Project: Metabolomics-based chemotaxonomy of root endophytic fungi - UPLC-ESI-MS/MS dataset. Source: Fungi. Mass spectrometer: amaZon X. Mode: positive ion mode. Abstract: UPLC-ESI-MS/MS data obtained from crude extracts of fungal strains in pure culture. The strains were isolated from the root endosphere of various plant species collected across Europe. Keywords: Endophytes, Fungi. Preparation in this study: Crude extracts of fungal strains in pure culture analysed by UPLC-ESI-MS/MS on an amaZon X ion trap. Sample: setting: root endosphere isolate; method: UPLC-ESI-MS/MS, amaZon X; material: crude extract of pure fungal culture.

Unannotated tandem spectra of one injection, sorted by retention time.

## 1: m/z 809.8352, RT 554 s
292.0776 / 62, 398.9511 / 26, 434.9847 / 27, 464.0888 / 25, 476.1877 / 95, 504.1938 / 221, 505.1498 / 62, 520.1819 / 21, 522.1396 / 44, 591.1599 / 47, 607.2261 / 63, 625.2277 / 94, 648.2642 / 33, 649.2290 / 20, 660.2968 / 30, 661.2889 / 23, 747.4203 / 43, 765.4291 / 359, 766.4084 / 76, 773.3357 / 40, 781.3306 / 52, 791.3696 / 1000, 792.3295 / 440, 793.3035 / 20

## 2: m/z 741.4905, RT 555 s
232.9755 / 29, 410.9514 / 41, 412.0392 / 20, 429.0071 / 53, 492.9736 / 72, 493.6652 / 35, 659.0963 / 446, 660.0897 / 194, 675.8873 / 25, 677.0468 / 1000, 678.0763 / 215, 723.3495 / 46

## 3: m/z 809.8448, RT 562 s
264.0425 / 22, 292.0875 / 62, 464.1079 / 27, 476.1926 / 62, 494.2100 / 21, 504.1731 / 312, 505.2172 / 47, 522.1282 / 47, 579.1335 / 27, 579.9954 / 22, 605.1356 / 26, 607.0916 / 29, 609.2365 / 42, 625.2078 / 93, 626.2094 / 29, 629.3523 / 25, 635.1901 / 42, 643.2242 / 35, 644.2073 / 26, 648.2229 / 41, 660.4086 / 28, 661.3197 / 32, 704.1026 / 21, 725.3605 / 32, 747.3029 / 48, 765.3829 / 356, 766.3400 / 167, 773.3872 / 29, 774.2235 / 30, 781.1946 / 26, 781.3969 / 26, 782.2557 / 24, 790.3163 / 40, 791.3708 / 1000, 792.3497 / 558, 793.0871 / 22

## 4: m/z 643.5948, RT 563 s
226.1027 / 36, 269.9160 / 22, 273.9657 / 29, 275.0200 / 44, 287.9250 / 109, 292.0182 / 59, 305.9352 / 100, 338.0724 / 42, 370.0268 / 27, 425.0256 / 28, 482.1488 / 52, 494.1314 / 46, 538.0914 / 22, 556.1976 / 25, 598.2766 / 22, 599.2491 / 233, 600.3108 / 53, 615.2544 / 66, 625.2248 / 1000, 626.2289 / 481, 627.2798 / 43

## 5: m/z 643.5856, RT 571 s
226.1360 / 38, 287.9573 / 173, 288.9844 / 39, 305.9277 / 143, 310.0750 / 22, 338.0712 / 62, 425.0671 / 40, 482.1750 / 52, 483.1199 / 28, 494.0929 / 49, 495.1492 / 28, 538.1672 / 23, 597.2866 / 26, 598.2376 / 34, 599.2731 / 393, 600.2840 / 117, 615.2704 / 48, 623.2894 / 71, 624.3455 / 20, 625.2364 / 1000, 626.2270 / 408

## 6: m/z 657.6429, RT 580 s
287.9149 / 166, 305.8805 / 169, 321.2373 / 86, 346.9906 / 86, 359.9987 / 82, 372.0218 / 115, 397.8162 / 99, 402.9277 / 112, 439.0266 / 76, 456.0846 / 92, 456.8379 / 97, 478.9596 / 120, 502.9787 / 127, 542.9904 / 155, 548.9608 / 74, 550.0723 / 163, 552.2311 / 95, 562.0446 / 74, 568.1021 / 235, 569.1827 / 160, 595.1608 / 71, 601.1542 / 74, 610.0875 / 149, 611.1496 / 152, 612.1665 / 157, 613.0534 / 83, 613.3279 / 346, 620.0220 / 91, 621.1832 / 158, 627.2573 / 74, 629.1691 / 96, 637.1630 / 117, 638.2776 / 339, 639.2757 / 1000, 640.2828 / 620, 641.5843 / 149

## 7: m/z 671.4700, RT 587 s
254.0988 / 43, 268.9806 / 27, 287.9695 / 157, 288.9290 / 37, 305.9679 / 115, 338.1649 / 22, 366.1059 / 60, 384.1610 / 44, 453.1173 / 47, 471.1383 / 32, 492.1643 / 22, 510.1809 / 61, 522.1875 / 93, 523.2130 / 22, 566.2593 / 36, 609.3445 / 24, 626.2585 / 35, 627.3090 / 383, 628.2896 / 114, 643.3049 / 56, 653.2951 / 1000, 654.2699 / 415, 669.3895 / 20

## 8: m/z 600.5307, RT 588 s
174.9577 / 580, 220.9593 / 371, 262.8566 / 200, 293.0844 / 197, 309.9979 / 366, 338.0316 / 396, 383.9280 / 270, 395.0530 / 373, 396.1479 / 160, 415.0374 / 163, 426.0504 / 1000, 427.0682 / 746, 438.0850 / 161, 466.8788 / 198, 503.8031 / 176, 512.2096 / 412, 516.9369 / 512, 517.1055 / 582, 518.8339 / 209, 519.1732 / 155, 535.1333 / 530, 541.1644 / 528, 541.5886 / 310, 547.1785 / 195, 552.3969 / 341, 554.0888 / 220, 556.1483 / 242, 565.2405 / 177, 566.5530 / 160, 570.1471 / 159, 573.9982 / 347, 579.9962 / 354, 581.2903 / 931, 582.0962 / 476, 583.1508 / 216, 591.1158 / 310

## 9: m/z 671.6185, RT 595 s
254.0680 / 59, 257.8032 / 32, 269.8898 / 50, 287.8950 / 211, 305.9652 / 216, 312.9279 / 37, 338.1220 / 54, 348.0845 / 43, 366.1704 / 45, 375.9907 / 47, 381.8967 / 38, 391.8985 / 71, 414.1474 / 35, 423.0530 / 41, 453.2063 / 117, 493.0218 / 33, 503.0522 / 42, 510.0964 / 54, 519.1784 / 33, 522.1564 / 90, 534.8342 / 67, 536.2406 / 56, 590.2422 / 66, 608.0963 / 61, 618.2717 / 32, 626.1802 / 144, 627.2821 / 426, 627.9351 / 35, 628.2067 / 45, 643.2480 / 45, 650.9839 / 47, 651.2782 / 42, 652.8093 / 44, 653.2420 / 1000, 654.2921 / 344, 669.4268 / 97

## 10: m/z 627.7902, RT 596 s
226.1798 / 82, 256.0032 / 62, 267.9462 / 156, 271.9331 / 72, 274.0229 / 71, 274.9671 / 215, 289.8975 / 195, 292.0370 / 96, 338.0743 / 271, 355.8742 / 65, 356.0586 / 119, 398.9087 / 162, 408.8973 / 76, 464.1074 / 242, 465.0848 / 111, 482.1598 / 114, 494.0497 / 120, 496.1508 / 96, 520.0641 / 448, 521.0753 / 131, 522.1553 / 60, 524.1886 / 125, 538.1881 / 113, 555.9437 / 66, 582.0823 / 95, 583.1823 / 215, 584.1779 / 83, 599.2579 / 112, 600.1934 / 59, 607.2327 / 1000, 608.2446 / 409, 609.2561 / 240, 610.2190 / 322, 611.2439 / 370, 612.1833 / 206, 625.2369 / 117

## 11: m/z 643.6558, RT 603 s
226.0840 / 27, 287.9425 / 111, 288.9417 / 23, 305.9431 / 65, 338.0623 / 48, 425.0911 / 31, 443.0677 / 23, 482.1731 / 46, 483.1597 / 20, 494.1473 / 68, 509.1397 / 27, 538.1033 / 33, 598.3095 / 33, 599.2441 / 297, 600.2605 / 78, 625.2429 / 1000, 626.2144 / 292

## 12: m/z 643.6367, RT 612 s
226.1009 / 35, 287.9302 / 130, 305.9788 / 95, 338.0941 / 43, 425.0646 / 46, 443.0555 / 23, 482.1421 / 55, 494.1733 / 69, 508.1142 / 22, 555.1942 / 48, 556.1926 / 23, 597.2618 / 23, 599.2672 / 332, 600.2880 / 83, 615.3252 / 32, 625.2273 / 1000, 626.2100 / 253, 639.3283 / 118, 640.3644 / 54, 641.3263 / 122

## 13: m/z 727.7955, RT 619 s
242.9820 / 82, 258.9965 / 93, 271.0146 / 181, 286.9990 / 223, 300.9963 / 102, 331.0145 / 158, 332.0314 / 68, 346.9229 / 74, 375.0064 / 264, 390.9950 / 107, 419.0256 / 89, 435.0243 / 169, 463.0553 / 456, 464.0473 / 92, 479.0598 / 281, 480.0807 / 86, 507.1001 / 294, 507.9816 / 55, 559.9048 / 54, 597.3724 / 53, 601.2117 / 384, 601.3291 / 101, 602.2562 / 296, 615.2686 / 243, 616.4299 / 73, 639.2602 / 48, 641.2858 / 1000, 642.2940 / 409, 643.2464 / 139, 657.7096 / 48, 661.0789 / 47, 684.3504 / 46, 694.3068 / 50, 707.4370 / 97, 708.2687 / 66, 709.3940 / 53

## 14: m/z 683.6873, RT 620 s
199.0693 / 48, 243.0062 / 188, 243.7415 / 38, 256.9564 / 71, 258.9712 / 38, 271.0604 / 180, 273.1334 / 42, 286.9440 / 213, 300.9940 / 41, 303.0226 / 66, 315.0866 / 78, 331.0508 / 266, 346.9514 / 77, 359.0107 / 69, 374.9318 / 59, 390.8232 / 61, 391.0407 / 100, 419.0687 / 492, 420.0697 / 74, 435.0255 / 260, 435.9934 / 41, 436.9788 / 57, 463.1340 / 283, 464.1940 / 59, 557.2111 / 718, 558.1873 / 145, 559.2603 / 66, 569.0737 / 121, 583.1774 / 39, 597.2238 / 1000, 598.1981 / 311, 599.2639 / 97, 611.2821 / 124, 639.3057 / 45, 663.2249 / 78, 664.3144 / 62

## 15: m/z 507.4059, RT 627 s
154.9758 / 63, 162.8029 / 37, 171.0186 / 99, 212.8083 / 59, 216.0527 / 31, 226.9727 / 128, 242.9559 / 121, 246.9592 / 31, 259.0576 / 81, 268.2072 / 482, 269.2002 / 107, 270.2405 / 30, 287.0248 / 83, 296.0219 / 58, 297.7272 / 30, 338.2405 / 44, 341.0385 / 236, 341.9594 / 112, 342.9679 / 51, 344.0255 / 119, 348.9620 / 50, 370.9280 / 32, 379.0216 / 28, 380.9710 / 1000, 382.0013 / 241, 382.8966 / 36, 421.0304 / 405, 422.0800 / 77, 422.9715 / 212, 423.9097 / 132, 424.2231 / 31, 426.0313 / 30, 434.9280 / 44, 436.9908 / 28, 463.2715 / 36, 479.1477 / 57

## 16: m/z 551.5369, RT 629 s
182.9601 / 41, 190.9595 / 49, 199.0188 / 61, 215.0661 / 34, 226.9435 / 36, 229.2098 / 35, 242.8746 / 42, 256.8950 / 65, 258.9567 / 58, 271.1468 / 33, 273.8967 / 46, 287.0073 / 247, 298.9736 / 41, 300.1678 / 41, 302.9765 / 116, 303.8968 / 33, 314.8968 / 34, 324.3031 / 46, 331.0464 / 106, 410.2967 / 42, 424.9960 / 688, 426.0237 / 216, 465.0508 / 468, 466.1425 / 51, 467.0217 / 39, 478.2740 / 43, 506.9600 / 51, 512.9309 / 58, 514.0537 / 61, 515.9689 / 82, 530.5222 / 42, 531.0552 / 130, 531.9291 / 82, 532.9511 / 1000, 534.0657 / 274, 535.2405 / 54

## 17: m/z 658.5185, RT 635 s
282.0007 / 55, 285.1319 / 36, 338.0470 / 46, 374.0456 / 22, 407.1724 / 20, 411.9643 / 32, 566.2855 / 51, 567.1678 / 32, 582.2942 / 42, 584.3053 / 790, 585.3398 / 130, 610.2672 / 54, 638.4405 / 144, 639.4099 / 77, 640.3129 / 1000, 641.2957 / 323, 653.3755 / 30, 655.3815 / 22

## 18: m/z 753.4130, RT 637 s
492.9070 / 35, 671.1504 / 346, 672.1327 / 111, 687.2286 / 26, 689.0875 / 1000, 690.0413 / 235

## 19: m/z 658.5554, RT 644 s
277.2404 / 186, 325.1153 / 184, 327.0221 / 148, 337.1270 / 192, 354.1472 / 228, 371.1609 / 176, 373.1396 / 141, 415.0865 / 194, 420.8979 / 128, 459.0699 / 276, 476.9592 / 177, 491.2093 / 145, 518.0842 / 154, 542.3797 / 241, 546.1875 / 131, 547.0239 / 127, 556.3031 / 215, 574.0693 / 285, 575.0240 / 141, 575.9713 / 174, 577.1827 / 224, 584.2026 / 423, 584.7899 / 317, 595.1683 / 179, 597.3604 / 191, 610.2570 / 153, 612.3621 / 161, 613.0009 / 620, 617.0659 / 351, 637.1469 / 247, 638.3837 / 452, 639.2429 / 365, 640.1812 / 1000, 641.2596 / 584, 641.4464 / 212, 642.3802 / 348

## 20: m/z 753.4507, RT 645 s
410.9596 / 51, 429.1284 / 43, 439.0531 / 37, 442.9487 / 44, 467.0801 / 39, 477.9595 / 38, 490.9484 / 43, 491.8396 / 42, 503.2407 / 39, 504.9179 / 47, 631.2122 / 43, 634.5841 / 33, 640.1134 / 52, 651.1556 / 50, 669.2327 / 150, 670.6519 / 37, 671.0770 / 219, 672.0656 / 43, 672.4135 / 41, 683.3662 / 41, 688.5569 / 38, 689.0369 / 596, 689.7256 / 42, 690.0901 / 246, 704.1156 / 41, 705.1365 / 44, 706.7443 / 42, 715.9283 / 48, 717.2173 / 49, 722.4908 / 39, 733.3224 / 38, 734.0949 / 54, 735.2607 / 58, 736.1655 / 39, 744.4281 / 50, 751.4852 / 1000

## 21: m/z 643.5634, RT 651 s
191.0535 / 40, 198.8807 / 37, 267.9266 / 37, 287.9404 / 201, 305.9028 / 65, 315.0494 / 38, 331.0842 / 50, 388.9512 / 58, 397.0533 / 60, 421.0858 / 41, 425.0150 / 60, 455.1780 / 41, 459.1392 / 52, 460.9592 / 38, 463.1919 / 49, 464.1160 / 45, 475.9280 / 42, 482.1308 / 82, 483.0353 / 67, 494.0678 / 49, 516.9592 / 45, 518.6990 / 102, 526.1390 / 43, 555.9290 / 39, 573.0532 / 67, 579.1155 / 59, 595.1464 / 48, 597.0807 / 72, 598.2073 / 64, 599.1733 / 273, 600.1960 / 123, 611.3030 / 38, 623.2175 / 47, 625.2353 / 1000, 626.2421 / 285, 627.3608 / 42

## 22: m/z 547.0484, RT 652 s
190.9591 / 136, 198.8970 / 99, 250.9578 / 163, 259.0607 / 98, 276.9175 / 312, 286.9928 / 221, 314.8657 / 106, 328.7404 / 143, 333.9595 / 103, 385.0765 / 216, 392.8152 / 176, 401.9280 / 191, 403.0331 / 255, 404.9906 / 124, 408.9968 / 86, 410.9217 / 190, 419.1155 / 192, 426.9804 / 203, 463.0153 / 222, 463.9572 / 198, 465.1400 / 129, 466.1175 / 171, 476.1158 / 131, 500.2592 / 338, 504.1779 / 179, 508.7719 / 154, 511.0591 / 307, 514.1157 / 201, 519.0274 / 149, 520.5850 / 82, 527.1285 / 323, 528.2699 / 121, 529.0922 / 1000, 529.2992 / 104, 529.9308 / 144, 538.5531 / 123

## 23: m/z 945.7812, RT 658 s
374.9734 / 25, 443.9450 / 36, 469.9906 / 27, 483.0942 / 46, 484.1155 / 24, 486.9912 / 34, 533.1249 / 34, 561.1179 / 700, 562.1014 / 183, 579.1553 / 1000, 580.1036 / 290, 625.0224 / 39, 627.2799 / 35, 647.1163 / 30, 683.8074 / 40, 711.3608 / 37, 783.1470 / 25, 787.5901 / 27, 806.3381 / 38, 860.7719 / 26, 862.8954 / 83, 863.4456 / 35, 875.7725 / 24, 879.1802 / 32, 898.3524 / 24, 899.1473 / 27, 899.9227 / 31, 901.1007 / 30, 902.8344 / 69, 907.1922 / 26, 912.3342 / 24, 913.9905 / 61, 916.5219 / 29, 927.4923 / 124, 927.9042 / 28, 928.5519 / 133

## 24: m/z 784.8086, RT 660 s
254.9593 / 268, 371.0490 / 306, 427.9913 / 386, 440.0221 / 451, 483.1469 / 346, 501.3356 / 424, 502.1467 / 296, 508.9118 / 267, 523.1465 / 532, 551.1157 / 344, 557.9908 / 310, 561.0221 / 364, 597.3354 / 309, 633.1800 / 413, 665.3137 / 390, 671.3643 / 1000, 672.2172 / 741, 673.4194 / 341, 683.9596 / 279, 685.3636 / 281, 699.8701 / 313, 703.3664 / 324, 709.2468 / 387, 711.0954 / 367, 716.8352 / 402, 717.1985 / 361, 727.0834 / 364, 736.9373 / 503, 737.6828 / 348, 738.0976 / 392, 739.1407 / 847, 748.7098 / 327, 752.3968 / 306, 767.1401 / 390, 768.4874 / 383, 774.1949 / 402

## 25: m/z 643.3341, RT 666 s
260.9593 / 34, 268.8884 / 36, 269.8773 / 60, 287.8938 / 122, 288.0603 / 33, 305.9210 / 73, 319.8976 / 52, 335.8602 / 37, 338.0607 / 82, 357.0269 / 55, 387.0640 / 33, 414.9918 / 48, 424.3340 / 41, 443.0528 / 36, 459.0081 / 114, 469.2406 / 41, 481.0768 / 67, 482.0120 / 78, 482.1985 / 37, 483.0765 / 55, 486.9495 / 34, 494.2250 / 71, 559.0642 / 77, 561.0444 / 58, 561.8342 / 43, 568.1468 / 44, 581.1536 / 46, 595.1112 / 84, 598.1295 / 39, 598.3758 / 64, 599.1547 / 170, 599.3363 / 198, 600.2463 / 109, 605.0969 / 35, 625.2711 / 1000, 626.2726 / 302

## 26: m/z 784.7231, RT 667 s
310.8661 / 359, 336.9103 / 252, 337.2454 / 325, 339.0179 / 431, 439.0845 / 280, 447.4286 / 356, 458.1465 / 246, 458.9285 / 472, 461.8997 / 298, 504.1962 / 313, 509.3967 / 290, 518.9611 / 304, 545.9277 / 290, 613.0218 / 269, 643.0844 / 300, 663.3584 / 386, 670.8378 / 314, 671.4089 / 736, 679.9594 / 362, 693.2575 / 332, 696.0845 / 236, 697.1488 / 365, 702.3635 / 811, 705.2404 / 264, 712.2679 / 267, 714.8693 / 261, 717.0975 / 501, 717.7824 / 341, 739.0663 / 305, 740.9709 / 615, 752.4282 / 332, 763.8655 / 300, 764.2730 / 601, 765.0303 / 265, 765.8650 / 384, 767.4443 / 1000

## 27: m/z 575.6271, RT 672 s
238.9129 / 30, 455.1748 / 1000, 456.1442 / 215, 471.1497 / 46, 495.2040 / 190, 496.2277 / 69, 557.2400 / 29

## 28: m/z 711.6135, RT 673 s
276.9816 / 31, 317.0060 / 42, 332.9875 / 153, 376.8447 / 24, 417.0905 / 77, 433.0724 / 47, 443.0381 / 80, 458.9999 / 53, 473.0597 / 24, 597.1860 / 94, 598.1918 / 32, 599.1978 / 41, 600.1897 / 36, 609.2177 / 49, 611.2561 / 84, 612.1795 / 39, 635.2668 / 21, 636.3243 / 20, 637.3558 / 29, 638.1492 / 21, 653.2419 / 36, 654.2889 / 56, 655.2538 / 1000, 656.2562 / 366, 657.2595 / 62, 664.4617 / 25, 667.3492 / 37, 668.2938 / 34, 691.1530 / 20, 692.4081 / 74, 693.2101 / 40, 694.1971 / 20, 709.4022 / 70

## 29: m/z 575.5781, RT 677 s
174.0218 / 65, 176.9633 / 55, 190.9283 / 98, 215.0213 / 57, 271.8978 / 77, 277.9278 / 56, 284.0746 / 81, 291.1471 / 129, 315.0214 / 62, 333.1157 / 102, 362.8745 / 79, 373.9594 / 57, 378.1476 / 84, 393.2356 / 65, 430.1780 / 54, 431.0848 / 64, 441.1780 / 80, 455.1566 / 1000, 456.0888 / 219, 457.3355 / 65, 487.0531 / 54, 490.8229 / 98, 491.9893 / 54, 492.8350 / 113, 495.1483 / 271, 513.7722 / 104, 526.9882 / 75, 527.9441 / 146, 529.0306 / 96, 533.9919 / 90, 539.1784 / 83, 540.0208 / 75, 556.3523 / 56, 557.2725 / 234, 558.0657 / 141, 559.2531 / 76

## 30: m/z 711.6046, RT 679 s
330.9786 / 194, 439.2228 / 85, 445.1160 / 78, 533.1796 / 86, 538.1112 / 115, 568.1622 / 91, 584.3212 / 133, 587.3788 / 645, 588.3158 / 257, 589.2776 / 1000, 590.2963 / 231, 592.7916 / 81, 624.9714 / 95, 627.1017 / 84, 627.3853 / 139, 628.1763 / 103, 629.6387 / 91, 637.2619 / 137, 655.0822 / 121, 655.3514 / 237, 656.1011 / 130, 656.3275 / 241, 661.2094 / 102, 662.9861 / 101, 664.2849 / 93, 665.4063 / 115, 667.0089 / 131, 674.0984 / 81, 691.1013 / 105, 691.4415 / 112, 692.1738 / 196, 692.5549 / 79, 693.0928 / 106, 693.3832 / 128, 694.4183 / 112, 709.2863 / 804

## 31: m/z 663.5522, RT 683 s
291.0048 / 26, 310.8966 / 33, 345.1161 / 29, 398.3363 / 30, 431.1102 / 29, 489.1367 / 80, 500.1792 / 23, 503.0845 / 42, 527.2095 / 26, 528.9317 / 25, 534.1965 / 40, 543.2678 / 1000, 544.2626 / 343, 545.2068 / 30, 551.2292 / 152, 552.2190 / 57, 552.5415 / 74, 575.8370 / 36, 579.1174 / 71, 580.2690 / 65, 583.0817 / 42, 583.3022 / 33, 584.1486 / 27, 593.4252 / 25, 607.0112 / 66, 607.3249 / 95, 608.3733 / 25, 621.0539 / 39, 625.5574 / 26, 627.3040 / 44, 634.5561 / 23, 643.2361 / 92, 644.1019 / 50, 645.1193 / 32, 645.3528 / 60, 647.2433 / 57

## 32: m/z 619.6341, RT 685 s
221.8659 / 29, 273.8342 / 30, 277.1471 / 22, 331.9752 / 63, 341.2439 / 21, 421.0005 / 22, 454.0220 / 21, 462.8962 / 21, 499.2076 / 100, 499.3569 / 39, 500.4194 / 38, 534.9303 / 23, 543.1979 / 259, 544.1797 / 305, 545.1858 / 85, 558.0754 / 32, 560.0866 / 30, 561.1663 / 227, 561.7321 / 40, 562.1335 / 79, 582.5356 / 25, 599.2314 / 1000, 600.2333 / 600, 601.2720 / 150

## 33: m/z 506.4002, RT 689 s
212.9026 / 53, 216.2094 / 31, 224.1156 / 27, 262.0530 / 40, 266.2171 / 139, 267.1860 / 40, 268.1601 / 1000, 269.2198 / 161, 311.7722 / 32, 318.9906 / 22, 326.0530 / 51, 339.9220 / 185, 340.9581 / 162, 341.1608 / 32, 341.9398 / 332, 342.9097 / 36, 357.3342 / 26, 365.1168 / 56, 377.9763 / 65, 380.0834 / 53, 420.9433 / 56, 421.9702 / 214, 422.6827 / 26, 422.9951 / 138, 423.7169 / 43, 423.9458 / 77, 424.3636 / 34, 424.9332 / 81, 429.9902 / 21, 463.7099 / 21, 464.1976 / 49, 482.3226 / 38, 486.2248 / 61, 487.1656 / 84, 502.0533 / 44

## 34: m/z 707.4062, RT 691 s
281.0847 / 182, 325.0843 / 185, 404.0529 / 219, 459.1159 / 211, 532.2432 / 232, 538.1469 / 403, 538.9281 / 306, 542.3669 / 214, 565.5845 / 175, 570.1793 / 299, 576.0850 / 420, 587.3123 / 1000, 588.4039 / 437, 606.2095 / 236, 608.3611 / 216, 622.8452 / 255, 623.3349 / 449, 623.9310 / 201, 624.9584 / 350, 625.3444 / 169, 646.3141 / 197, 651.3367 / 202, 659.1370 / 198, 661.0429 / 164, 661.5245 / 267, 663.2719 / 231, 664.1478 / 450, 664.5579 / 163, 669.4343 / 244, 672.4573 / 303, 687.1896 / 749, 688.3782 / 408, 690.1375 / 189, 690.9107 / 199, 691.3189 / 300, 705.3616 / 252

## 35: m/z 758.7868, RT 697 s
260.8976 / 172, 315.9905 / 166, 384.8343 / 165, 462.7841 / 204, 469.2096 / 267, 504.3347 / 148, 505.0548 / 200, 538.1494 / 188, 552.8598 / 169, 577.9279 / 170, 583.2722 / 183, 600.5541 / 158, 619.2602 / 1000, 639.1807 / 187, 658.7734 / 154, 674.5220 / 207, 674.8599 / 167, 675.1838 / 160, 676.0308 / 209, 683.0234 / 244, 683.4309 / 240, 685.2708 / 287, 688.6794 / 211, 700.3663 / 266, 708.7410 / 201, 710.1923 / 295, 712.9801 / 159, 721.3495 / 192, 723.4152 / 158, 728.0220 / 209, 729.1155 / 149, 738.3240 / 214, 739.1416 / 360, 739.3863 / 268, 740.3127 / 229, 750.8032 / 223

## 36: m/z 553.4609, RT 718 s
206.8976 / 91, 256.8756 / 70, 264.9283 / 61, 269.1555 / 98, 277.0223 / 124, 297.0312 / 94, 313.0927 / 146, 326.9406 / 205, 353.2694 / 77, 387.1465 / 60, 388.4609 / 103, 389.8494 / 85, 394.9595 / 67, 403.1086 / 147, 404.8342 / 79, 405.0379 / 82, 418.2046 / 62, 418.9813 / 1000, 420.0236 / 189, 420.9777 / 80, 432.7460 / 89, 438.4904 / 81, 467.0687 / 86, 483.0933 / 63, 485.1156 / 70, 488.4314 / 87, 493.0211 / 169, 507.1109 / 77, 514.1438 / 131, 532.9105 / 220, 533.2459 / 124, 533.9916 / 114, 535.3660 / 77, 536.3453 / 69, 545.1781 / 83, 547.0562 / 111

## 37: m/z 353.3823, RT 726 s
206.0532 / 445, 210.0690 / 625, 244.9572 / 214, 310.2094 / 1000

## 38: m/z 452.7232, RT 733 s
172.0989 / 77, 184.1536 / 72, 310.1956 / 106, 311.2220 / 41, 312.2506 / 1000, 313.2489 / 212

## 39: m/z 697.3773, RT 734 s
263.1069 / 262, 269.0532 / 295, 289.0219 / 276, 313.1606 / 316, 355.1106 / 333, 379.1352 / 290, 410.1352 / 310, 417.0214 / 260, 419.1027 / 774, 421.8966 / 340, 465.0166 / 294, 485.0540 / 389, 519.0880 / 332, 531.8972 / 273, 563.0527 / 335, 577.8773 / 277, 595.5219 / 345, 597.4448 / 426, 598.3489 / 330, 612.9669 / 712, 613.7953 / 400, 614.1431 / 552, 614.6733 / 444, 615.0448 / 1000, 626.9598 / 310, 639.3411 / 395, 640.2905 / 568, 655.3962 / 274, 656.1187 / 442, 677.2974 / 619, 677.5864 / 504, 678.2758 / 303, 679.4216 / 510, 680.2578 / 366, 695.3243 / 367, 695.6648 / 463

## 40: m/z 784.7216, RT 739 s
307.8969 / 346, 319.0103 / 355, 338.9281 / 736, 342.0530 / 340, 389.0218 / 808, 414.0842 / 522, 481.0892 / 558, 489.0962 / 604, 501.1734 / 787, 514.0633 / 585, 529.1422 / 635, 551.2780 / 431, 566.9592 / 552, 594.6491 / 327, 595.0610 / 360, 599.3768 / 459, 613.3839 / 685, 614.4316 / 390, 614.9911 / 420, 647.3973 / 395, 672.3969 / 764, 694.7383 / 367, 699.9108 / 578, 700.4047 / 398, 723.3652 / 369, 736.4646 / 464, 736.9504 / 517, 737.7408 / 505, 738.2126 / 557, 738.9604 / 390, 739.2211 / 430, 754.7724 / 469, 764.3132 / 676, 765.7700 / 659, 767.2411 / 483, 782.5534 / 1000
